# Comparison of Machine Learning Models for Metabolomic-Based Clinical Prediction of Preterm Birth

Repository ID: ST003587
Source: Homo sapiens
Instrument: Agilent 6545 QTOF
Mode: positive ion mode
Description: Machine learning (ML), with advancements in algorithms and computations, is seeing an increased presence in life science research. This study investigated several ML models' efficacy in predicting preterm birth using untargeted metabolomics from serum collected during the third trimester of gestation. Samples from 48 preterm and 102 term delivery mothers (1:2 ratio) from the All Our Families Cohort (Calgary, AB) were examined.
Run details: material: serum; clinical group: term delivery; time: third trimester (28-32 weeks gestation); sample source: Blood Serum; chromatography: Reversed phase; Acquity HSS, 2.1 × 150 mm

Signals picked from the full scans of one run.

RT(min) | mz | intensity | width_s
10.33 | 539.333 | 5.7e2 | 14
10.33 | 537.681 | 3.9e2 | 9
10.34 | 820.596 | 5.2e2 | 15
10.34 | 446.943 | 4.3e2 | 11
10.34 | 530.856 | 3.9e2 | 11
10.35 | 480.307 | 1.3e3 | 4
10.35 | 655.939 | 1.0e3 | 13
10.35 | 409.265 | 5.4e2 | 10
10.35 | 157.576 | 5.4e2 | 4
10.35 | 178.088 | 2.4e3 | 3
10.35 | 198.601 | 7.8e2 | 4
10.35 | 347.265 | 6.1e2 | 3
10.35 | 413.280 | 5.3e2 | 14
10.35 | 502.289 | 4.5e2 | 4
10.35 | 437.192 | 4.5e2 | 22
10.36 | 312.362 | 6.4e2 | 19
10.36 | 658.417 | 1.7e3 | 13
10.36 | 438.297 | 1.6e3 | 4
10.36 | 656.441 | 7.3e2 | 12
10.36 | 539.870 | 5.6e2 | 13
10.37 | 354.263 | 6.2e2 | 5
10.37 | 224.093 | 5.2e2 | 4
10.37 | 333.165 | 3.9e2 | 3
10.37 | 639.385 | 3.8e2 | 2
10.38 | 393.157 | 6.7e2 | 3
10.38 | 530.353 | 6.6e2 | 12
10.38 | 347.182 | 6.4e2 | 3
10.38 | 460.279 | 5.5e2 | 4
10.38 | 795.541 | 4.6e2 | 8
10.38 | 523.005 | 4.3e2 | 12
10.38 | 416.164 | 4.2e2 | 3
10.38 | 328.179 | 3.8e2 | 2
10.38 | 399.174 | 1.2e3 | 4
10.38 | 658.919 | 1.1e3 | 13
10.39 | 249.184 | 1.1e3 | 4
10.39 | 333.145 | 9.9e2 | 3
10.39 | 586.451 | 7.6e2 | 10
10.40 | 524.992 | 5.0e2 | 15
10.40 | 569.299 | 9.2e2 | 3
10.40 | 576.409 | 8.1e2 | 4
10.40 | 575.315 | 6.3e2 | 4
10.40 | 587.271 | 4.0e2 | 2
10.41 | 285.153 | 2.4e3 | 3
10.41 | 446.608 | 5.6e2 | 13
10.41 | 294.139 | 4.9e2 | 3
10.41 | 513.341 | 1.4e3 | 3
10.41 | 365.134 | 1.0e3 | 4
10.41 | 634.428 | 9.2e2 | 12
10.41 | 489.338 | 5.7e2 | 4
10.42 | 263.198 | 1.9e3 | 5
10.42 | 517.355 | 1.8e3 | 13
10.43 | 524.657 | 6.1e2 | 15
10.43 | 247.227 | 4.6e2 | 4
10.44 | 445.312 | 1.1e3 | 4
10.44 | 776.571 | 6.7e2 | 11
10.44 | 311.146 | 3.7e2 | 4
10.44 | 636.906 | 1.6e3 | 13
10.44 | 517.856 | 5.4e2 | 15
10.44 | 341.207 | 4.8e2 | 9
10.44 | 298.346 | 4.7e2 | 18
10.45 | 399.780 | 8.7e2 | 8
10.45 | 92.503 | 4.9e2 | 37
10.45 | 308.279 | 4.3e2 | 3
10.46 | 636.405 | 2.3e3 | 13
10.46 | 289.641 | 7.2e2 | 8
10.46 | 451.229 | 5.2e2 | 3
10.46 | 514.375 | 4.6e2 | 11
10.46 | 288.641 | 4.1e2 | 3
10.46 | 606.306 | 3.7e2 | 4
10.46 | 288.140 | 3.9e2 | 4
10.47 | 633.927 | 1.5e3 | 14
10.47 | 508.337 | 8.5e2 | 14
10.48 | 104.107 | 7.6e2 | 4
10.48 | 290.640 | 4.1e2 | 5
10.49 | 250.178 | 5.1e2 | 53
10.49 | 441.284 | 4.6e2 | 3
10.49 | 322.237 | 4.4e2 | 3
10.49 | 249.124 | 1.3e3 | 3
10.49 | 299.161 | 8.0e2 | 4
10.49 | 509.982 | 5.7e2 | 16
10.49 | 497.242 | 5.4e2 | 4
10.49 | 971.645 | 3.8e2 | 9
10.50 | 480.343 | 8.0e2 | 6
10.50 | 486.327 | 6.8e2 | 13
10.50 | 503.258 | 6.2e2 | 3
10.50 | 482.359 | 8.5e2 | 7
10.50 | 258.111 | 4.3e2 | 3
10.50 | 508.665 | 4.2e2 | 15
10.51 | 614.893 | 1.8e3 | 13
10.52 | 493.654 | 4.7e2 | 14
10.53 | 611.914 | 1.8e3 | 12
10.53 | 346.132 | 3.9e2 | 2
10.53 | 542.425 | 4.5e2 | 7
10.53 | 486.829 | 3.7e2 | 11
10.54 | 492.363 | 4.8e2 | 11
10.54 | 612.416 | 1.1e3 | 13
10.54 | 283.187 | 4.0e2 | 3
10.55 | 547.380 | 1.6e3 | 7
10.55 | 495.307 | 6.7e2 | 16
10.55 | 495.843 | 6.2e2 | 11
10.55 | 510.316 | 4.8e2 | 16
10.56 | 738.503 | 1.1e3 | 10
10.56 | 321.239 | 4.6e2 | 5
10.57 | 732.544 | 8.0e2 | 11
10.57 | 380.245 | 7.9e2 | 10
10.59 | 480.631 | 7.5e2 | 14
10.59 | 731.464 | 4.7e2 | 13
10.59 | 587.423 | 3.7e2 | 11
10.60 | 397.197 | 5.1e2 | 7
10.60 | 303.231 | 5.0e2 | 3
10.61 | 140.952 | 4.6e2 | 32
10.61 | 573.356 | 3.7e2 | 6
10.62 | 709.451 | 6.5e2 | 15
10.63 | 317.208 | 4.3e2 | 5
10.64 | 589.901 | 2.0e3 | 13
10.64 | 480.965 | 5.3e2 | 13
10.64 | 399.198 | 4.8e2 | 3
10.64 | 479.314 | 4.2e2 | 11
10.64 | 361.234 | 3.8e2 | 3
10.64 | 593.381 | 7.8e2 | 16
10.64 | 927.620 | 5.6e2 | 11
10.64 | 405.260 | 4.0e2 | 2
10.65 | 473.329 | 1.4e3 | 11
10.65 | 236.164 | 8.8e2 | 4
10.65 | 124.964 | 6.3e2 | 172
10.65 | 709.953 | 4.9e2 | 12
10.65 | 581.386 | 4.0e2 | 13
10.65 | 421.231 | 2.0e3 | 3
10.65 | 590.402 | 1.3e3 | 13
10.65 | 161.096 | 6.8e2 | 3
10.65 | 299.162 | 5.4e2 | 4
10.66 | 399.249 | 8.4e2 | 3
10.66 | 199.094 | 1.6e3 | 4
10.66 | 262.144 | 1.6e3 | 4
10.66 | 296.153 | 5.3e2 | 3
10.66 | 706.974 | 5.0e2 | 13
10.66 | 99.969 | 3.7e2 | 3
10.67 | 464.312 | 1.0e3 | 9
10.68 | 685.462 | 5.3e2 | 14
10.68 | 478.979 | 4.6e2 | 15
10.69 | 283.224 | 5.6e2 | 10
10.70 | 684.960 | 6.9e2 | 12
10.71 | 559.373 | 5.3e2 | 11
10.71 | 470.349 | 4.1e2 | 8
10.72 | 571.368 | 1.0e3 | 12
10.72 | 687.940 | 7.1e2 | 13
10.72 | 465.956 | 7.0e2 | 12
10.72 | 568.890 | 5.3e2 | 13
10.73 | 544.005 | 3.9e2 | 10
10.73 | 567.888 | 2.3e3 | 13
10.73 | 687.438 | 9.4e2 | 15
10.73 | 688.519 | 7.1e2 | 9
10.75 | 453.794 | 2.1e3 | 12
10.75 | 371.276 | 8.5e2 | 10
10.75 | 503.354 | 5.5e2 | 6
10.75 | 140.952 | 4.0e2 | 16
10.75 | 327.250 | 7.1e2 | 11
10.75 | 442.301 | 4.9e2 | 12
10.76 | 450.814 | 2.2e3 | 12
10.76 | 883.594 | 7.2e2 | 12
10.76 | 397.197 | 5.6e2 | 6
10.79 | 367.187 | 1.0e3 | 6
10.80 | 335.124 | 1.2e3 | 3
10.80 | 542.352 | 3.9e2 | 12
10.81 | 546.376 | 1.3e3 | 14
10.81 | 567.349 | 1.2e3 | 5
10.81 | 662.947 | 8.6e2 | 15
10.81 | 665.425 | 1.4e3 | 14
10.81 | 451.281 | 5.6e2 | 12
10.81 | 537.361 | 4.6e2 | 14
10.82 | 529.664 | 4.2e2 | 12
10.82 | 546.877 | 5.0e2 | 15
10.85 | 665.927 | 9.3e2 | 13
10.85 | 663.449 | 6.7e2 | 15
10.86 | 513.337 | 4.1e2 | 10
10.86 | 537.865 | 3.9e2 | 10
10.86 | 61.007 | 3.9e2 | 25
10.86 | 508.375 | 4.0e2 | 9
10.87 | 644.492 | 4.1e2 | 10
10.88 | 649.448 | 1.9e3 | 9
10.88 | 513.002 | 4.5e2 | 13
10.88 | 431.781 | 1.4e3 | 12
10.88 | 438.287 | 5.8e2 | 10
10.89 | 429.303 | 5.8e2 | 12
10.89 | 514.654 | 4.8e2 | 16
10.90 | 643.412 | 1.8e3 | 13
10.90 | 839.568 | 1.2e3 | 10
10.90 | 650.451 | 5.7e2 | 10
10.90 | 573.342 | 4.3e2 | 3
10.90 | 402.263 | 4.3e2 | 3
10.91 | 549.355 | 8.6e2 | 13
10.91 | 314.305 | 7.2e2 | 3
10.91 | 551.329 | 4.9e2 | 5
10.91 | 92.503 | 4.7e2 | 8
10.91 | 269.247 | 5.0e2 | 4
10.91 | 139.987 | 3.7e2 | 7
10.92 | 495.292 | 2.2e3 | 3
10.92 | 428.801 | 1.3e3 | 11
10.92 | 640.935 | 1.1e3 | 12
10.92 | 339.157 | 6.3e2 | 4
